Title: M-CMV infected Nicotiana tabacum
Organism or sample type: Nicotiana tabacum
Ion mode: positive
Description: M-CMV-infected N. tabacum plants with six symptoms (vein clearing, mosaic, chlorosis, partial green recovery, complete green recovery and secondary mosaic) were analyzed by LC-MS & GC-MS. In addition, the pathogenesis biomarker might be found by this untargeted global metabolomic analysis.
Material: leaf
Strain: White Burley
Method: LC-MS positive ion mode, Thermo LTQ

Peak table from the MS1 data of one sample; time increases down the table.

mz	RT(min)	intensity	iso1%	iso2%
569.5	4.75	1.4e4	-	-
687.3	4.75	1.4e4	-	-
587.0	4.75	1.4e4	-	-
206.1	4.76	2.0e4	-	-
929.6	4.76	1.9e4	-	-
506.3	4.76	1.5e4	-	-
804.7	4.76	5.2e4	-	-
817.4	4.76	2.3e4	-	-
821.2	4.76	2.0e4	-	-
849.6	4.76	1.6e4	-	-
836.7	4.76	1.4e4	-	-
891.7	4.76	1.4e4	-	-
853.0	4.77	2.8e4	-	-
816.6	4.77	2.5e4	-	-
454.3	4.77	2.3e4	-	-
166.1	4.77	2.1e4	-	-
825.6	4.77	1.8e4	78	-
567.6	4.77	1.8e4	-	-
666.4	4.77	1.5e4	-	-
360.3	4.77	1.5e4	-	-
420.2	4.77	1.5e4	-	-
479.4	4.78	4.5e4	34	24
880.4	4.78	2.8e4	-	-
354.1	4.78	1.9e4	-	-
850.6	4.78	1.7e4	-	-
520.4	4.78	1.7e4	-	-
840.4	4.78	1.6e4	-	-
685.4	4.78	1.6e4	-	-
912.7	4.78	1.5e4	-	-
822.7	4.79	3.9e4	-	-
474.3	4.79	2.5e4	-	-
343.4	4.79	1.7e4	-	-
722.5	4.79	1.4e4	-	-
422.3	4.79	6.9e4	27	-
300.2	4.79	2.7e4	-	-
593.6	4.79	2.1e4	-	-
588.1	4.79	1.8e4	-	-
415.4	4.79	1.6e4	-	-
428.3	4.79	1.5e4	-	-
416.2	4.80	3.0e4	-	-
